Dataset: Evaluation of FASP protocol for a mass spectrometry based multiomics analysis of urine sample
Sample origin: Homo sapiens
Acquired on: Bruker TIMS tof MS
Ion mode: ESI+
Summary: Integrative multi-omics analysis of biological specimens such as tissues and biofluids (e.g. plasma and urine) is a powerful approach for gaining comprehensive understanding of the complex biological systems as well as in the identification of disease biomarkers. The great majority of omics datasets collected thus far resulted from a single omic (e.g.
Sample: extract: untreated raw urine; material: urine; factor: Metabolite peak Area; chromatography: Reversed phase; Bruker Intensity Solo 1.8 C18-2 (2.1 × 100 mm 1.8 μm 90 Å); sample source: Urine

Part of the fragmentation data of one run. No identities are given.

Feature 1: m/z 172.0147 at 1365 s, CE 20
Tall [40-100%] | 40.3032 57.5077 59.6901

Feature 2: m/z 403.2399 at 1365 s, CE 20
Tall [40-100%] | 403.2402
Short [0-10%] | 60.9278 61.9354 85.1174 99.8975 111.1038 151.0709 297.7373 299.1247 327.2440 358.0226

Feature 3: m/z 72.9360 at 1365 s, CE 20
Tall [40-100%] | 55.9396 72.9335
Medium [10-40%] | 43.9389 45.1927 46.8237 51.2020 54.1239 54.6060 57.3909 67.0103

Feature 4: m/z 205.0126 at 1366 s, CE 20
Tall [40-100%] | 43.0167 55.9336 78.0436 84.9592
Medium [10-40%] | 53.9760 55.0424 86.9617 151.0497 166.1845

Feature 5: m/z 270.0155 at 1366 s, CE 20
Tall [40-100%] | 43.0175 44.0116 45.0372 88.0729 132.8989 150.9343 182.9016 198.8522 210.9682
Medium [10-40%] | 100.1160 138.0077 155.9254 156.0844 168.9225

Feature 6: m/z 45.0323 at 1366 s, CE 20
Tall [40-100%] | 42.5846

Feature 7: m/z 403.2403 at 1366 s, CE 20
Tall [40-100%] | 361.2030 403.2444
Medium [10-40%] | 52.9372 108.0731 111.0905 140.8453 156.1767 160.8167 196.8114 249.9842 273.0081 288.7560 355.8134 357.7490

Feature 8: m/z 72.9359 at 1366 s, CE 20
Tall [40-100%] | 55.9335
Short [0-10%] | 63.8098 68.1732

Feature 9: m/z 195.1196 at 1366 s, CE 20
Tall [40-100%] | 69.9680 89.0583 91.8745 152.8670 164.8418

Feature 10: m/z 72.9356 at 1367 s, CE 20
Tall [40-100%] | 55.9333 72.9368
Medium [10-40%] | 41.7061 46.9335 64.1618 71.0343

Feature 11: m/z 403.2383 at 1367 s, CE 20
Tall [40-100%] | 143.9873 345.2355 403.2411
Medium [10-40%] | 59.9722 90.0279 138.9547 149.0781 168.2127 193.0611 258.8636 309.9861 324.0645 361.2745 385.6894

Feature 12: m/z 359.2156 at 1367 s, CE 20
Tall [40-100%] | 72.9369 172.9996 184.9418 192.9194 203.9780 299.2854 299.8396 359.2106
Medium [10-40%] | 65.9058 112.8435 113.0606 172.0586 247.2087 252.1883

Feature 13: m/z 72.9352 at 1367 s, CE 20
Tall [40-100%] | 55.9336
Short [0-10%] | 41.6797 43.4091

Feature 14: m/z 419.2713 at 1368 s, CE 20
Tall [40-100%] | 43.0544 245.9626 260.8572 275.8589 285.8419 359.8593
Medium [10-40%] | 46.0504 99.0666 170.9677 178.8179 238.8149 245.9812 272.0507 277.7524

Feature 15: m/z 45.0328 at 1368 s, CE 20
Tall [40-100%] | 42.2366

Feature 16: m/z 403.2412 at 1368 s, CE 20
Tall [40-100%] | 403.2380
Medium [10-40%] | 197.0537 201.8755 247.0057 251.9391 259.9629 260.8227 276.9620 283.2510 284.9785 326.3349
Short [0-10%] | 96.9505 127.9148 145.0526

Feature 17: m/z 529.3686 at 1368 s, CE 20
Tall [40-100%] | 121.0654 383.9751 403.2289 447.7762
Medium [10-40%] | 128.9050 147.0852 157.9890 202.7852 249.9047 269.7019 287.3503 317.8054 359.1990 469.9157

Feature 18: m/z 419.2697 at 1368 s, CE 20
Tall [40-100%] | 225.8839 305.8490 325.8549 419.2715
Medium [10-40%] | 81.9686 101.0570 148.9745 150.9879 259.0154 276.9724 303.1587 306.8010 346.7523 395.8332

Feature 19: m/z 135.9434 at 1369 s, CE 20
Tall [40-100%] | 90.9536
Medium [10-40%] | 46.7614 56.7000 58.2226 61.4909 67.6771 72.9734 73.2651 76.4236 86.8796 93.2142 115.2031 123.4168 129.7451

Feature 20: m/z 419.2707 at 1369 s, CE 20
Tall [40-100%] | 62.0432 124.0483 312.2946 419.2750
Medium [10-40%] | 132.8970 148.1622 158.1312 159.7998 163.1391 207.2138 212.7573 237.2532 295.1367 341.2892

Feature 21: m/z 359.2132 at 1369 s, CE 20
Tall [40-100%] | 55.9330 57.0686 175.1460 209.9378 234.9473 263.2512 297.2757
Medium [10-40%] | 51.9900 77.8897 158.8119 171.9556 191.0007 221.1069 230.0412

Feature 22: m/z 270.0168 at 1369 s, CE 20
Tall [40-100%] | 45.0330 72.9370 123.9459 132.9025 132.9655 150.9323 168.9476 174.8971 184.0103 201.9241 254.2418
Medium [10-40%] | 60.0294 133.8999 145.0449

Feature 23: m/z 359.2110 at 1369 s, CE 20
Tall [40-100%] | 44.9417 155.9584
Medium [10-40%] | 121.0623 225.9545 359.2154
Short [0-10%] | 65.0207 75.0639 123.8554 213.8775 246.1817 304.1912

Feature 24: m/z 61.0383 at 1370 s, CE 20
Tall [40-100%] | 49.6595 49.7016 54.3091 58.4603 58.8998

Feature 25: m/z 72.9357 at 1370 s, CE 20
Tall [40-100%] | 55.9340
Medium [10-40%] | 40.9825 42.3215 52.5138 52.9120 66.3250

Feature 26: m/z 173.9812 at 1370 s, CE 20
Tall [40-100%] | 89.9625
Medium [10-40%] | 41.6879 45.6237 47.1933 50.7733 59.6683 65.0106 83.0350 116.9439 117.8874 128.4735 155.2353 167.2275

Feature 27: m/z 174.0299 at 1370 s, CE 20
Tall [40-100%] | 44.0564 55.9346 71.9514
Medium [10-40%] | 78.0229 80.0349 93.0201

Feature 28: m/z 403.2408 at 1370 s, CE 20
Tall [40-100%] | 61.0247 61.0332 131.9473 195.9725 265.2375 320.8271 360.2682 403.2443
Medium [10-40%] | 84.9913 117.8601 118.9787 121.9596 134.0191 153.0964

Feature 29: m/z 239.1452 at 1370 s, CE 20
Tall [40-100%] | 45.0330
Medium [10-40%] | 46.0375 55.9334 57.0686 113.1012 118.9396 119.9678 159.9808 165.9844

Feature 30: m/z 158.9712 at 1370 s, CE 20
Tall [40-100%] | 43.0164 55.9333 56.9411 70.9549 71.9287
Short [0-10%] | 83.0336

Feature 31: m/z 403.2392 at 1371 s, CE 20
Tall [40-100%] | 403.2371
Medium [10-40%] | 61.0392
Short [0-10%] | 42.9310 50.9168 51.9164 75.9489 119.1296 144.8890 192.2234 259.7849 273.0159 364.8412 400.9247

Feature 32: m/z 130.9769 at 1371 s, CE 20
Tall [40-100%] | 56.9640
Medium [10-40%] | 66.0795 88.1027 105.1093

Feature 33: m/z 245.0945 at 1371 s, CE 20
Tall [40-100%] | 226.2517
Medium [10-40%] | 93.1292 137.8895 144.1002 151.1927 155.0473 202.8546

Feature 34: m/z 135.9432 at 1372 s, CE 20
Tall [40-100%] | 55.3051 75.1075 111.2331

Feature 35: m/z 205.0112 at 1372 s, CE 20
Tall [40-100%] | 56.9426
Medium [10-40%] | 51.7161 56.8208 63.6391 65.6738 76.5198 119.6225 124.6719 134.7041 165.7673 177.8461 181.1098

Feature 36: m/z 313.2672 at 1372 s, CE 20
Tall [40-100%] | 211.9231 223.9574 294.9610
Medium [10-40%] | 51.0604 63.9706 93.0686 100.9291 108.0127 147.1195 262.8898 271.9937 285.2254 310.2048

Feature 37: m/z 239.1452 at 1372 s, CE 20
Tall [40-100%] | 45.0331
Medium [10-40%] | 44.0235 133.9104
Short [0-10%] | 83.9916

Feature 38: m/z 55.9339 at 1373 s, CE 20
Tall [40-100%] | 55.9337
Short [0-10%] | 48.9268

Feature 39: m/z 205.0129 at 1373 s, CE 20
Tall [40-100%] | 40.9683 41.0367 71.9498 72.9361 73.0254
Medium [10-40%] | 95.9164 155.0943

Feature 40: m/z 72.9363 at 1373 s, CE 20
Tall [40-100%] | 55.9327
Medium [10-40%] | 54.0499 57.8395 59.1304 69.3383

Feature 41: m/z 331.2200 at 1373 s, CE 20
Tall [40-100%] | 55.9342 57.0690 114.9585 130.9780 131.9632 132.9039 160.9102 176.0290 183.9657 191.9915 209.9601 210.9675 227.9671 331.2186

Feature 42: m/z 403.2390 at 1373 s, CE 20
Tall [40-100%] | 403.2378
Medium [10-40%] | 199.9570 345.1737 345.2385 385.3545
Short [0-10%] | 119.9786 140.0239 162.1108 209.8329 222.7764 254.8585 271.0251 310.3820 316.1263

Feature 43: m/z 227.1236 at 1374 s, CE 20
Tall [40-100%] | 68.9814 150.9131 168.1356
Medium [10-40%] | 55.0413 134.8209 221.8039

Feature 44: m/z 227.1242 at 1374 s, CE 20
Tall [40-100%] | 40.6251 42.4688 45.4042 58.7106 73.1454 155.9254 193.4282

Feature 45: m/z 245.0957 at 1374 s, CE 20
Tall [40-100%] | 160.9522 226.1770
Medium [10-40%] | 48.8213 54.8781 67.0952 70.1232 75.8585 81.3451 85.5283 85.5574 86.6805 114.4184 157.6257 167.2397

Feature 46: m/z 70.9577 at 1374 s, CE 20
Tall [40-100%] | 55.9328
Short [0-10%] | 43.5262 46.6325 62.7321

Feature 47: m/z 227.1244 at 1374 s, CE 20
Tall [40-100%] | 95.9533 143.9191 149.0493 175.8917

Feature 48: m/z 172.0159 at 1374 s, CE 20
Tall [40-100%] | 44.4519 48.3765 54.1980 61.8563 76.4730 92.6324 95.3630 98.2548 103.9371 118.5813 121.0725 132.5096 149.9333

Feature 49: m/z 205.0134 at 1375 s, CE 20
Tall [40-100%] | 55.9334 55.9792 60.0012 90.9476 132.0020
Medium [10-40%] | 65.9747 111.0210 132.9767 146.1450

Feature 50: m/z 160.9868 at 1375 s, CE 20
Tall [40-100%] | 44.0130
Medium [10-40%] | 55.9335 62.0443 88.0083 147.9576

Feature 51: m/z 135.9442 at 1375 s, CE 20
Tall [40-100%] | 76.9286
Medium [10-40%] | 52.5206 55.9898 58.7503 77.8696 78.8260 81.9814 88.8478 97.7165 97.7693 128.4878

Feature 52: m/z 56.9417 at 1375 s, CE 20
Tall [40-100%] | 40.3990 50.0613

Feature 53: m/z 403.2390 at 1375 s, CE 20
Tall [40-100%] | 202.8436 323.8719 403.2378
Medium [10-40%] | 265.9619 272.9172
Short [0-10%] | 102.9364 110.0329 220.0261 273.7435 323.1625

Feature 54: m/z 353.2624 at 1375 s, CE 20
Tall [40-100%] | 45.0332
Medium [10-40%] | 56.9523 133.0837 146.8948 147.0795 165.9943 196.0161 242.8617 276.8839
Short [0-10%] | 114.8997 117.8703 288.7560 288.9270 298.8638

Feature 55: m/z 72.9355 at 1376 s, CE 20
Tall [40-100%] | 55.9340 72.9361
Medium [10-40%] | 41.0731 45.1135 51.5140 53.8260 55.3425 60.1610

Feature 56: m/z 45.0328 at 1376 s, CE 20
Tall [40-100%] | 43.0629

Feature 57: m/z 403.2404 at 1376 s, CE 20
Tall [40-100%] | 287.9530 320.8304 403.2419
Medium [10-40%] | 66.0143 105.9562 109.0984 137.8194 179.8261 226.1862 290.1546 291.1594 317.2899 329.7679 339.7346

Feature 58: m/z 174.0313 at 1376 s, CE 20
Tall [40-100%] | 138.9488
Medium [10-40%] | 48.6063 54.6641 59.7071 59.7776 67.8324 68.8054 72.1233 72.5431 93.7811 99.1292 100.4859 102.0073 118.5402

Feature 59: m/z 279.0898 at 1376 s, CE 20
Tall [40-100%] | 55.9340 56.9408 59.0492 116.9729 176.9816 178.9732
Medium [10-40%] | 56.9460 70.9585 102.9431 112.9652 141.9690 171.9251 194.9926 238.0459

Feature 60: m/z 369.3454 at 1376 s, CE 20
Tall [40-100%] | 67.0529 71.0831 81.0674 135.0788 165.0900 175.1438 183.0945 265.8794 335.7258
Medium [10-40%] | 64.9802 115.9263 147.1158 157.1682 369.3460

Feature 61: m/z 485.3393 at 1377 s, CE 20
Tall [40-100%] | 45.0330
Medium [10-40%] | 53.0370 165.0880 246.9017 253.1378 271.1523 291.2319 346.9573 359.2039 397.2885 485.3370
Short [0-10%] | 60.0501 120.1301 128.9853

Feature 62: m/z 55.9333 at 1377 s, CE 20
Tall [40-100%] | 55.9338
Short [0-10%] | 40.3271

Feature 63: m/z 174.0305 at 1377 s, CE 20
Tall [40-100%] | 55.8876 55.9333 71.9499
Medium [10-40%] | 67.3542 68.6699 71.5758 77.1811 87.7255 94.4443 100.3000 118.4307 118.5847 150.8025

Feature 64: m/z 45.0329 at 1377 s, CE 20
Tall [40-100%] | 41.0329

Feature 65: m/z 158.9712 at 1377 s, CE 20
Tall [40-100%] | 56.9411
Medium [10-40%] | 55.9345 59.0485 70.9585
Short [0-10%] | 83.9398 109.8746 119.1433 127.1232

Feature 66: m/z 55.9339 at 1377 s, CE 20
Tall [40-100%] | 55.9339
Short [0-10%] | 48.5603 49.4714

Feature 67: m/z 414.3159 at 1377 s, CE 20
Tall [40-100%] | 61.0383 271.1484 288.8795 291.2242
Medium [10-40%] | 99.0134 130.0424 142.8201 178.9046 183.2141 224.7513 233.9818 262.8745 311.8858 327.1302

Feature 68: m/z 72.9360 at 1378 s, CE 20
Tall [40-100%] | 42.6349 59.3797

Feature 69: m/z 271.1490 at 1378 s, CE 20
Tall [40-100%] | 72.9368 90.9022 132.9008 136.1107
Medium [10-40%] | 45.9673 49.9790 65.9875 94.9920 147.0871 159.0457 163.1672 172.8636 199.8793 254.2731

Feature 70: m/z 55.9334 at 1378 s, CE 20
Tall [40-100%] | 55.9337
Short [0-10%] | 52.7544

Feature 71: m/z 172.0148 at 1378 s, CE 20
Tall [40-100%] | 55.9330
Medium [10-40%] | 44.9184 63.0886 76.9493 83.0321 141.0823

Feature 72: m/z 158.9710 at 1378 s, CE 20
Tall [40-100%] | 56.9406 72.9363
Medium [10-40%] | 55.9333 70.9546 114.9807 132.9673
Short [0-10%] | 55.0156 102.9205 146.1355

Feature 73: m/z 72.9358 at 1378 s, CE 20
Tall [40-100%] | 55.9331 72.9360
Medium [10-40%] | 53.9298 59.0398

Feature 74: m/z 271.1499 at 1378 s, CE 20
Tall [40-100%] | 45.0342 119.9646 130.9748 149.9044 169.9442 254.2459
Medium [10-40%] | 79.9000 97.9621 107.9457 220.9223

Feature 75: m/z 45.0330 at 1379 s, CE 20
Tall [40-100%] | 43.1351

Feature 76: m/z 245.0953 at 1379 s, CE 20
Tall [40-100%] | 41.0407 56.9641
Medium [10-40%] | 51.0155 185.0077 204.1168 219.9841 223.9979

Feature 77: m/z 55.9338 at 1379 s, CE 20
Tall [40-100%] | 43.6123 44.0400 46.3239 47.1081 53.6716

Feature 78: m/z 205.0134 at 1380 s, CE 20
Tall [40-100%] | 72.9381 134.9929 147.8923
Medium [10-40%] | 42.0275 60.0111 123.8414 190.9681 203.1770

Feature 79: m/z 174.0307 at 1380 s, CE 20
Tall [40-100%] | 78.9954
Medium [10-40%] | 66.0284 69.9259 109.0459 121.1279 124.0654 135.0108 145.9494 164.1323

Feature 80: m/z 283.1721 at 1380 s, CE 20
Tall [40-100%] | 45.0325 55.0526 175.9876
Medium [10-40%] | 42.0441 44.0128 57.0690 61.0434 67.0531 162.9626 184.1765 217.9792 225.1066
Short [0-10%] | 41.5956 54.5689

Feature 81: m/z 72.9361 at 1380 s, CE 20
Tall [40-100%] | 42.8240 43.4796 45.7438 55.9346 57.0390 65.8650 66.8997 71.1615

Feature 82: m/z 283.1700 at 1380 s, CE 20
Tall [40-100%] | 45.0330 55.0539 132.9818 265.8907
Medium [10-40%] | 43.9514 45.5060 63.5689 83.8505 88.4631 97.9341 140.7931 151.1540 162.9444 202.6509

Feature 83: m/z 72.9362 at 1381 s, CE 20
Tall [40-100%] | 41.3880 47.0800 66.8586

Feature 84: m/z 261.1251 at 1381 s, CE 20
Tall [40-100%] | 261.1257
Medium [10-40%] | 70.9572 72.8847 73.9366 119.0454 140.9552 157.9673 158.9701 176.9256
Short [0-10%] | 55.9804

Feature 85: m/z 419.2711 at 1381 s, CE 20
Tall [40-100%] | 158.0408 419.2676
Medium [10-40%] | 55.0156 58.0405 120.9359 164.8156 216.8414 219.2062 221.0531 229.2029 305.8382 339.7289 359.2126 383.2240

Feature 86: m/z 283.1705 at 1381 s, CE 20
Tall [40-100%] | 45.0333
Medium [10-40%] | 55.0176 55.0516 57.0687 97.0994 123.1170 146.0123 243.1013 258.9495
Short [0-10%] | 60.5578 68.6386 69.7263 98.3047 223.0576

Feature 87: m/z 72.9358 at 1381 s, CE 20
Tall [40-100%] | 55.9343 72.9359
Medium [10-40%] | 62.3034

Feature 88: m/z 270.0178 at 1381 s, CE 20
Tall [40-100%] | 43.0168 45.0393 54.0130 148.9442
Medium [10-40%] | 71.9592 184.2197 226.0113 231.8948 239.8507 252.0560

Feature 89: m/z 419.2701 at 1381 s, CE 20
Tall [40-100%] | 419.2706
Medium [10-40%] | 267.2660 285.8388
Short [0-10%] | 41.9073 88.8952 97.0031 111.0707 133.1000 159.2063 186.0374 252.1034 392.6782

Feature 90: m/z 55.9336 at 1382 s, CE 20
Tall [40-100%] | 55.9335
Short [0-10%] | 40.1855

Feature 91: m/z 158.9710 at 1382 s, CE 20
Tall [40-100%] | 56.9417 56.9633 70.9571 72.9358
Medium [10-40%] | 50.0591 55.9339 62.1806 91.3420 96.7432 114.3612 132.6109 145.6097 146.5862 146.6471
